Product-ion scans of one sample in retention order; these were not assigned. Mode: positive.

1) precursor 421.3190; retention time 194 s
M/Z	Relative
125.0763	11
126.0599	5
208.1477	8
209.1329	14
210.1358	4
218.1346	5
275.1787	7
292.2052	19
293.1891	9
302.1897	16
376.2627	100
377.2647	20
394.2764	12

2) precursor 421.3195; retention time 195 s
M/Z	Relative
125.0753	7
126.0598	4
208.1503	6
209.1330	13
218.1315	5
275.1766	9
292.2052	17
293.1883	9
302.1884	14
376.2624	100
377.2645	21
394.2715	9
421.3189	8

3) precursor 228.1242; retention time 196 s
M/Z	Relative
158.0522	21
176.0627	77
181.0323	10
182.0546	14
192.0920	27
194.0734	75
197.1008	10
199.0463	15
201.0875	10
209.1048	44
217.0538	15
217.0822	10
217.1190	100
226.1219	23

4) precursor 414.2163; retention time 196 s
M/Z	Relative
79.0628	4
85.0365	19
91.0594	15
105.0753	5
107.0913	16
119.0911	100
120.0934	5
135.0860	7
414.2176	18

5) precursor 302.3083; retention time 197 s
M/Z	Relative
79.0632	34
91.0626	23
95.0940	33
105.0523	18
135.1139	17
136.9371	29
172.9561	30
190.9697	43
254.2862	48
282.2768	52
283.2837	22
284.2983	100
285.3005	18
302.3043	54

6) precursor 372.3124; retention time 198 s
M/Z	Relative
85.0355	100
86.0385	5
124.0921	4
125.0749	7
208.1499	6
209.1342	5
275.1786	5
302.1888	4
313.2416	4
372.3127	18

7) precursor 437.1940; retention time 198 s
M/Z	Relative
81.0720	6
85.0362	25
86.1040	7
89.0196	4
119.0923	11
184.0758	8
230.9298	4
275.1793	6
293.1967	4
299.0986	4
308.8810	4
376.2621	12
390.2715	7
437.1954	100

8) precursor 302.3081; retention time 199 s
M/Z	Relative
91.0615	100
95.0917	16
98.9881	6
104.1143	5
125.0130	6
136.9378	6
150.0804	6
154.9426	9
190.9636	14
198.9744	6
212.2393	21
254.2907	11
282.2840	10
284.3025	9

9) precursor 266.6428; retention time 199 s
M/Z	Relative
79.0621	18
86.1041	40
98.9916	18
104.1130	76
118.9252	26
136.9368	86
149.0185	16
154.9465	54
172.9569	100
184.0766	66
190.9662	70
198.9704	18
216.9820	23
228.9841	21

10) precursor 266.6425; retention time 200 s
M/Z	Relative
86.1028	54
104.1145	100
112.9969	19
118.9264	22
125.0055	27
131.0075	19
136.9380	95
154.9476	76
172.9566	85
184.0773	78
190.9651	91
198.9726	27
216.9823	42
228.9818	22

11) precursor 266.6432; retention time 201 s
M/Z	Relative
86.1031	49
104.1136	76
112.9976	18
118.9245	20
125.0067	24
136.9374	51
154.9469	82
172.9564	100
180.9622	25
184.0786	55
190.9665	89
198.9730	35
216.9806	37
228.9820	21

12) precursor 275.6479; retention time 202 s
M/Z	Relative
79.0599	42
81.0771	23
86.1047	29
93.0755	35
95.0914	69
104.1133	100
125.0049	27
136.9393	59
140.9913	26
154.9513	35
172.9496	22
184.0776	55
190.9640	41
234.9505	39

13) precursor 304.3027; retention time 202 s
M/Z	Relative
91.0612	100
212.2415	17
304.3032	19

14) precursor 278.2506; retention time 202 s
M/Z	Relative
81.0779	100
86.1036	70
95.0923	31
98.9917	52
104.1142	47
125.0069	56
136.9362	69
154.9470	79
172.9565	56
184.0791	88
190.9655	96
198.9732	33
216.9789	53
240.1024	41

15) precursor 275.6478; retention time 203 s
M/Z	Relative
81.0768	35
86.1033	28
91.0605	18
95.0927	38
118.9306	26
136.9331	34
154.9465	52
162.9486	20
167.0268	21
172.9613	36
184.0790	32
190.9652	100
253.0217	18
259.0152	20

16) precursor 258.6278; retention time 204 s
M/Z	Relative
81.0766	15
102.9327	11
105.0782	9
116.9815	10
118.9261	40
136.9383	94
147.0011	13
154.9458	100
172.9565	84
190.9694	82
208.9779	12
228.9787	16
234.9559	10
252.9534	13

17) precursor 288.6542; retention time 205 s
M/Z	Relative
79.0621	35
81.0778	33
86.1033	100
91.0617	48
102.0995	32
104.1122	75
125.0066	92
136.9365	50
154.9467	47
172.9562	45
184.0768	85
190.9665	96
199.9424	36
216.9820	58

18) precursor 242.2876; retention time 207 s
M/Z	Relative
81.0396	7
85.1059	8
93.0270	8
104.9914	8
120.0303	5
123.0476	8
134.9846	7
143.0121	6
153.0240	8
172.9629	6
181.0636	6
200.2049	16
211.1000	8
242.2889	100

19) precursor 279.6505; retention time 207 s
M/Z	Relative
81.0773	20
86.1034	57
104.1142	100
112.9968	17
118.9272	34
125.0054	39
131.0079	25
136.9378	59
154.9462	35
172.9568	48
184.0791	57
190.9675	66
198.9717	22
216.9810	43

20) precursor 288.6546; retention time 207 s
M/Z	Relative
86.1043	74
98.9904	30
104.1137	61
118.9271	28
125.0069	66
136.9371	84
149.0184	26
154.9453	100
172.9568	73
180.9631	31
184.0773	91
190.9664	78
198.9730	31
216.9823	39

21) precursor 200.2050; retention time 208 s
M/Z	Relative
79.0058	5
81.0792	5
86.0681	5
86.1065	4
88.0832	8
102.0958	12
111.9475	5
119.9563	5
153.0716	6
156.1875	7
158.1599	7
165.0841	6
176.9860	11
200.2058	100

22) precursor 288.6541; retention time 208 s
M/Z	Relative
86.1036	76
98.9909	19
104.1135	99
118.9263	22
125.0061	47
131.0080	23
136.9373	57
154.9478	67
172.9568	50
184.0775	100
190.9683	63
198.9714	29
216.9834	27
240.1037	26

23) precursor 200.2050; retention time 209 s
M/Z	Relative
83.0921	5
85.0721	6
88.0782	8
95.0907	5
115.0126	6
124.9488	5
125.0071	6
135.9492	7
157.8933	5
158.9623	9
176.9903	15
177.0877	6
194.9973	6
200.2055	100

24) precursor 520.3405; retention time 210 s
M/Z	Relative
86.1035	73
87.1052	4
98.9909	9
104.1134	55
125.0059	50
146.9867	5
184.0778	100
185.0792	4
313.2757	6
459.2497	24
460.2543	6
518.3229	6
520.3397	7

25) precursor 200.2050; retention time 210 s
M/Z	Relative
83.0938	11
88.0845	12
89.0888	11
95.0947	10
102.0985	15
119.0937	7
124.0073	7
125.9669	16
128.0587	12
137.0154	8
137.0604	9
155.9853	8
157.0816	10
200.2064	100

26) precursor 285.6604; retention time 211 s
M/Z	Relative
86.1028	48
104.1144	100
118.9235	23
125.0077	20
131.0104	22
136.9373	35
149.0184	27
154.9470	62
172.9564	77
180.9598	21
184.0759	55
190.9683	55
198.9710	36
216.9841	49

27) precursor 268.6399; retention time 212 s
M/Z	Relative
86.1034	39
104.1128	96
112.9980	29
136.9374	73
154.9461	78
172.9542	37
180.9637	33
184.0797	60
190.9671	100
198.9727	41
210.9694	33
216.9824	32
228.9409	19
240.1033	20

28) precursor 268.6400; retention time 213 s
M/Z	Relative
86.1025	23
104.1147	100
118.9274	25
125.0056	26
131.0081	34
136.9369	35
149.0203	20
154.9508	44
172.9572	77
184.0794	71
190.9721	53
216.9803	32
240.1061	27
254.9993	20

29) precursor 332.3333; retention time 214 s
M/Z	Relative
91.0608	100
92.0641	6
240.2705	21
332.3341	27

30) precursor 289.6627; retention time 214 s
M/Z	Relative
81.0783	23
86.1029	52
104.1136	100
118.9268	13
125.0051	48
131.0074	28
136.9364	28
154.9474	28
172.9566	33
184.0787	46
190.9644	25
198.9704	17
199.9424	20
216.9806	32

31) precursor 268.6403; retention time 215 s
M/Z	Relative
84.9681	23
86.1041	22
104.1139	36
118.9269	39
136.9351	79
154.9465	85
172.9577	50
173.9288	17
173.9747	13
184.0789	100
190.9668	61
198.9704	18
213.9647	13
228.9826	13

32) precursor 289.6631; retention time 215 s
M/Z	Relative
79.0611	24
86.1040	62
104.1133	100
118.9288	52
125.0075	69
131.0082	50
136.9373	48
154.9451	24
172.9564	41
184.0772	93
190.9673	66
198.9741	29
216.9794	28
240.1070	27

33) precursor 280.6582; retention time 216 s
M/Z	Relative
81.0773	23
86.1033	46
104.1135	93
118.9252	21
125.0066	24
136.9363	53
154.9473	75
172.9571	96
180.9612	25
184.0769	65
190.9662	100
198.9707	18
216.9824	23
228.9823	21

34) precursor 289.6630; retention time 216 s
M/Z	Relative
79.0605	40
86.1055	27
102.0988	24
104.1132	71
118.9294	31
121.1058	22
125.0042	38
140.9899	36
154.9482	72
172.9557	71
184.0795	100
190.9702	56
199.9436	35
216.9834	45

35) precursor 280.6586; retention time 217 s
M/Z	Relative
86.1029	41
104.1139	63
105.1167	14
118.9265	43
125.0051	14
131.0052	16
136.9367	85
149.0185	18
154.9464	100
172.9567	56
184.0775	49
190.9674	71
198.9724	21
216.9801	33

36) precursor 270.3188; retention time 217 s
M/Z	Relative
84.9686	3
85.1079	7
118.9282	13
136.9365	30
137.0519	6
146.0724	2
154.9467	35
170.0546	3
172.9564	13
190.9667	28
193.9662	3
208.9733	4
214.9120	3
270.3191	100

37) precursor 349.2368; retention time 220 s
M/Z	Relative
80.0670	13
95.0919	14
98.0380	12
105.0752	19
163.0304	11
184.0805	13
190.9336	14
195.1283	13
199.0636	12
202.0994	13
264.2722	14
291.2430	12
347.3377	12
349.2361	100

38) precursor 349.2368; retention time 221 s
M/Z	Relative
79.0604	10
86.1033	17
93.0751	9
95.0917	13
129.0814	9
154.9517	8
184.0799	10
210.9739	8
228.9890	14
230.9296	10
305.1304	8
335.0101	9
347.2179	10
349.2346	100

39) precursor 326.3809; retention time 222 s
M/Z	Relative
184.2119	3
186.2258	28
187.2279	3
326.3809	100

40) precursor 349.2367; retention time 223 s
M/Z	Relative
91.0646	12
93.0765	21
104.1145	12
107.0567	11
125.0097	19
184.0762	14
190.9655	22
207.0883	14
212.0143	13
216.9825	20
267.9064	12
299.1553	13
299.9047	15
349.2392	100

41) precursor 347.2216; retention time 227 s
M/Z	Relative
81.0789	16
91.0027	11
121.0131	11
123.8995	12
129.0761	12
167.0333	11
171.0184	20
190.9076	15
235.1347	12
236.9862	12
293.8842	13
315.2133	11
339.2268	16
347.2191	100

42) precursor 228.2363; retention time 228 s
M/Z	Relative
88.0833	27
97.9762	6
98.1123	4
102.0983	14
105.9538	4
106.9960	4
116.9755	4
118.9752	9
130.1247	4
141.9901	5
156.8910	4
163.0513	4
197.0502	4
228.2369	100

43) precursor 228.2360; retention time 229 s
M/Z	Relative
85.0718	7
118.9729	16
119.9802	14
120.1384	7
121.9766	8
128.9656	8
134.0705	7
139.1280	10
153.1311	7
157.0319	9
177.1094	9
186.9817	7
217.1125	9
228.2361	100

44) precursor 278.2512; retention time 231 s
M/Z	Relative
79.0639	36
81.0775	100
86.1028	19
93.0759	34
95.0909	88
107.0910	27
109.1085	29
123.1209	24
136.9354	27
147.1207	27
149.0280	19
154.9453	29
172.9627	50
190.9695	44

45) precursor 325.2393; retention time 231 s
M/Z	Relative
81.0790	19
95.0555	19
102.9752	14
109.1043	22
133.9798	19
154.9473	22
172.9554	28
174.9509	14
186.2248	27
190.9683	30
253.9135	18
275.2012	17
293.2138	100
294.2308	23

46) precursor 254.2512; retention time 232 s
M/Z	Relative
79.0607	14
81.0765	33
86.0649	18
86.1110	17
91.0621	17
95.0926	38
100.0805	20
102.9762	17
111.0894	14
121.1060	17
132.0088	16
213.0094	15
237.2198	19
254.2506	100

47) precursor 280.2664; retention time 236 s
M/Z	Relative
79.0622	31
81.0778	100
83.0927	37
91.0603	12
93.0768	16
95.0917	42
97.0719	8
100.0846	7
109.1080	22
135.1261	11
136.9405	8
190.9655	8
263.2415	25
280.2666	17

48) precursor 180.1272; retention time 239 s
M/Z	Relative
76.0195	53
90.0148	57
91.0614	90
94.0284	50
95.0939	47
128.0063	82
133.0072	62
136.0770	50
141.9637	58
146.0168	52
152.0278	72
164.0314	77
169.1242	100
175.0504	60

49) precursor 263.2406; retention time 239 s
M/Z	Relative
79.0631	37
81.0768	100
83.0911	11
84.9718	13
93.0765	69
95.0929	77
98.9914	12
105.0737	10
109.0606	13
119.0939	10
145.1073	12
161.1374	18
245.2369	17
263.2423	30

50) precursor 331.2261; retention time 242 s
M/Z	Relative
75.0353	19
79.0513	17
111.0559	16
136.9356	16
140.9887	29
143.0931	18
154.9475	21
165.0793	18
190.9665	30
210.9749	22
257.9369	18
271.9559	18
280.0148	18
331.2281	100

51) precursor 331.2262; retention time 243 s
M/Z	Relative
83.0640	35
112.1194	13
116.9735	13
118.8840	16
121.1051	15
128.9903	12
131.0066	14
142.9843	22
195.1185	14
208.9742	14
220.8981	13
312.1982	13
329.2033	15
331.2265	100

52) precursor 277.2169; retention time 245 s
M/Z	Relative
77.0462	12
79.0635	41
81.0782	100
83.0934	32
84.0874	17
91.0602	23
95.0916	64
97.1060	26
105.0721	12
107.0915	11
109.1057	19
111.0883	26
119.0915	16
245.2312	23

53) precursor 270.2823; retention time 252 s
M/Z	Relative
80.0577	9
83.0947	9
88.0835	16
100.0844	12
116.9762	9
127.9844	8
135.1109	9
135.9712	8
149.9882	9
231.0186	10
237.8900	10
244.9415	10
258.9616	13
270.2820	100

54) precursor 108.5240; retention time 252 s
M/Z	Relative
84.0091	24
86.9969	12
87.0099	14
88.0115	6
90.9573	5
93.0157	28
97.0181	100
98.0147	25
106.0194	30
107.0148	13

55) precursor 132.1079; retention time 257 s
M/Z	Relative
74.9439	12
86.1034	100
87.0524	9
87.1074	11
92.9558	8
97.0145	13
98.0148	29
99.0128	16
106.0245	47
107.0170	16
115.9538	12
115.9687	21
117.9685	12
121.9706	13

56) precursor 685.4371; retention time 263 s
M/Z	Relative
86.1050	12
89.0633	9
113.0002	8
125.0047	7
145.1042	7
166.0949	18
184.0749	33
199.1062	11
235.2383	8
328.0818	11
331.2246	7
440.2066	12
683.4540	12
685.4343	100

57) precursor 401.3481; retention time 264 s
M/Z	Relative
81.0768	51
86.1048	40
91.0602	13
93.0773	26
95.0934	51
105.0758	15
109.1083	31
117.0755	13
131.0890	14
133.0707	20
133.1082	20
160.1250	13
185.1385	13
401.3456	100

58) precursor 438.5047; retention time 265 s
M/Z	Relative
86.1003	12
95.0886	6
97.1092	6
98.9942	14
103.1056	6
115.0816	7
125.0040	9
131.0944	8
133.9851	6
184.0767	14
195.0851	6
247.0567	6
368.1312	12
438.5040	100

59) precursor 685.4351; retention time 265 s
M/Z	Relative
86.1025	32
87.0496	14
89.0645	10
135.1169	7
158.1084	7
184.0772	55
290.1723	8
328.0815	9
413.2990	7
449.2521	8
496.2705	7
609.4231	8
683.4478	11
685.4421	100

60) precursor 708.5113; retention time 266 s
M/Z	Relative
86.1031	27
125.0051	29
184.0775	100
185.0755	17
251.0528	27
327.0800	59
383.1435	40
439.2043	85
495.2657	97
496.2707	34
551.3312	39
552.3342	29
607.3839	26
663.4531	25

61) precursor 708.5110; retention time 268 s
M/Z	Relative
86.1045	22
125.0048	17
147.1232	17
184.0780	100
251.0478	18
327.0793	37
383.1416	26
439.2053	51
495.2695	55
496.2672	34
551.3262	28
607.3905	33
608.3915	20
663.4472	15

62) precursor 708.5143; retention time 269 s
M/Z	Relative
86.1034	15
125.0045	14
147.1214	25
184.0778	100
251.0502	19
327.0823	47
383.1419	29
384.1427	13
439.2052	66
495.2674	64
496.2784	16
551.3317	38
607.3908	43
608.3943	15

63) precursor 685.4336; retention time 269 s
M/Z	Relative
86.1034	10
87.0504	6
95.0927	5
123.1252	5
184.0777	24
199.0684	4
242.0553	7
271.1404	4
327.0767	5
331.2119	6
337.1108	5
496.2686	5
683.4435	5
685.4360	100

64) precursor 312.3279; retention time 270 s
M/Z	Relative
86.0662	8
88.0826	19
100.0820	9
146.9552	11
170.1544	10
173.9286	9
175.9248	9
181.0654	10
187.1128	10
214.0844	11
214.9123	8
248.9532	10
250.9187	8
312.3314	100

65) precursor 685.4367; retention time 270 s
M/Z	Relative
81.0778	10
85.1067	10
104.1165	11
117.0868	8
125.0033	9
143.0866	8
154.0846	7
169.1076	8
175.0165	9
184.0722	12
329.0792	7
552.3420	10
683.4432	24
685.4413	100

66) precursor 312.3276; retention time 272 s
M/Z	Relative
79.0639	7
81.0787	13
84.0904	8
88.0823	7
96.0943	6
108.0516	6
135.1159	6
150.1066	11
200.8660	7
210.0952	7
212.2201	7
270.2824	7
271.2674	6
312.3298	100

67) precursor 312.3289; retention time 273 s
M/Z	Relative
83.0663	8
86.0665	9
95.0931	11
109.0014	17
130.1261	9
148.0954	9
172.0527	8
187.9353	11
210.9701	10
212.2078	8
212.9479	8
227.2609	9
270.9499	9
312.3260	100

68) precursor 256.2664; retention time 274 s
M/Z	Relative
81.0769	10
95.0938	8
97.0733	8
97.1094	7
107.0929	5
114.0992	7
135.1205	7
143.0872	6
153.0516	6
155.0696	10
167.0713	7
181.1718	6
238.2449	6
256.2678	100

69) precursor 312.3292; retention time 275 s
M/Z	Relative
79.0608	7
81.0778	29
88.0830	60
107.0631	12
114.0953	9
121.1096	8
132.9532	11
139.1151	12
155.0721	8
181.1612	7
203.9017	8
270.2870	8
288.8691	7
312.3263	100

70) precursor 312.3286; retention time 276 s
M/Z	Relative
81.0796	12
88.0835	6
121.0860	5
145.0773	6
169.0376	4
187.1125	4
190.9470	7
210.9361	7
228.2380	6
247.1254	6
257.9742	8
310.2556	6
312.3300	100

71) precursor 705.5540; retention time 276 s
M/Z	Relative
86.1034	24
125.0055	22
184.0776	100
185.0817	10
327.0804	7
383.1436	6
439.2028	4
495.2641	9
607.3934	4

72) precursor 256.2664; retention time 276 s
M/Z	Relative
83.0911	6
88.0816	17
89.0876	11
91.0588	10
93.0735	6
102.0972	9
121.1083	7
150.1320	6
154.0569	6
231.9081	6
256.2655	100

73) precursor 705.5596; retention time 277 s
M/Z	Relative
86.1037	30
125.0053	20
184.0778	100
185.0791	5
327.0799	6
383.1458	6
439.2062	5
495.2722	6

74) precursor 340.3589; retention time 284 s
M/Z	Relative
83.0935	7
85.1110	5
87.9127	9
88.0824	29
95.0954	5
97.0652	7
109.0711	5
109.1060	6
147.9758	6
163.0114	6
284.3014	5
304.3141	6
338.3358	6
340.3598	100

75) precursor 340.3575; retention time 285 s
M/Z	Relative
79.0601	6
83.0954	9
88.0811	44
94.0829	6
95.0176	8
179.0096	7
184.0802	7
232.9482	6
284.2995	7
303.3113	12
321.3136	5
338.2991	6
338.3427	13
340.3609	100

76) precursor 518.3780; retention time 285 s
M/Z	Relative
147.1225	16
173.0397	27
229.1062	7
249.0693	100
250.0729	8
305.1333	92
306.1368	17
361.1981	90
362.2010	40
417.2596	49
418.2651	23
473.3217	14
474.3272	7
515.3470	10

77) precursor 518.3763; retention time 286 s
M/Z	Relative
86.1047	6
147.1225	10
173.0405	21
197.0187	8
249.0713	100
250.0745	15
305.1339	46
306.1362	6
361.1951	53
362.1986	15
417.2578	29
418.2573	8
473.3176	21
474.3257	7

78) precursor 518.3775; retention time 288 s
M/Z	Relative
147.1225	16
173.0429	23
213.0112	5
247.0071	5
249.0695	62
250.0744	9
305.1318	76
306.1184	5
306.1360	5
361.1952	100
362.1937	15
417.2582	33
418.2617	8
473.3163	13

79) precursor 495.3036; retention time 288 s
M/Z	Relative
85.1079	17
86.1026	12
109.1078	7
116.9820	7
125.0093	11
184.0773	8
221.1561	8
242.2812	8
271.2066	7
347.1870	8
419.2733	7
463.2126	11
492.7171	11
495.3065	100

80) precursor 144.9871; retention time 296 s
M/Z	Relative
93.9613	5
94.9699	7
108.9504	5
121.9720	100
123.9699	27
128.0553	5
131.9671	17

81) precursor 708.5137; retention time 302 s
M/Z	Relative
86.1025	43
125.0055	37
147.1221	16
184.0788	100
185.0848	18
251.0493	23
327.0787	59
383.1418	35
439.2104	23
495.2650	64
496.2704	24
551.3281	32
607.3926	30
663.4524	19

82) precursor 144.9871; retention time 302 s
M/Z	Relative
100.1202	5
121.9717	100
123.9704	23
131.9664	22
133.9695	6

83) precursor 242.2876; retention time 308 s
M/Z	Relative
84.0335	10
95.0150	10
105.0739	7
113.0220	18
119.0377	10
127.0375	11
129.0539	84
133.0277	27
142.0625	8
161.0554	9
184.0876	5
202.1400	10
227.1332	10
242.2872	100

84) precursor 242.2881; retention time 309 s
M/Z	Relative
95.0109	14
113.0220	36
116.0138	11
119.0676	8
125.0615	8
129.0535	63
130.0564	15
133.0312	9
145.0459	29
148.0394	8
173.0836	8
192.0918	12
203.1071	9
242.2894	100

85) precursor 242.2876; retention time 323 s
M/Z	Relative
83.0950	14
85.1081	11
95.0150	12
111.0435	9
113.0232	31
128.9803	13
129.0312	10
129.0535	46
133.0267	11
139.1227	9
145.0474	18
172.1203	10
223.1663	18
242.2882	100

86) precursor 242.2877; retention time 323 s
M/Z	Relative
111.0426	15
114.0256	9
115.0220	11
129.0534	21
130.0400	10
131.0329	10
138.0667	9
145.0479	13
147.0350	11
184.8934	7
198.2200	11
224.1722	10
227.1391	7
242.2901	100

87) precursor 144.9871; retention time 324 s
M/Z	Relative
121.9711	100
123.9690	21
131.9682	17

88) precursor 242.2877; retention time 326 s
M/Z	Relative
92.0676	11
95.0217	7
113.0225	46
129.0323	8
129.0523	42
130.0546	10
131.0382	8
138.0618	9
145.0483	11
147.0470	14
160.0597	7
173.0822	11
210.8831	8
242.2896	100

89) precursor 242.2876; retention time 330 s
M/Z	Relative
77.0123	13
85.1047	14
111.0437	6
113.0218	26
118.0357	9
119.0685	9
129.0509	19
131.9807	8
133.0221	7
133.0423	11
145.0496	7
175.0431	6
210.8888	6
242.2883	100

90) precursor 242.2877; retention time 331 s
M/Z	Relative
75.0341	8
93.0459	8
111.0392	9
112.0457	12
113.0228	13
114.0185	7
126.1355	13
129.0559	23
133.0277	8
147.0415	8
164.0843	9
165.0866	8
207.9535	7
242.2870	100

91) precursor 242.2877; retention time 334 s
M/Z	Relative
85.1083	7
95.0183	10
110.9691	5
113.0201	24
119.0676	9
129.0579	15
131.0332	7
133.0258	6
142.0334	6
147.0423	5
182.1983	6
207.1419	9
215.1333	4
242.2865	100

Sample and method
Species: Mus musculus
MS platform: impact
Extract: aqueous (50% methanol)
Time: 8 weeks post-infection
Treatment: uninfected control
Material: ear tissue, lesion site or matched center
Project: Leishmania major ear infection Apr 2017
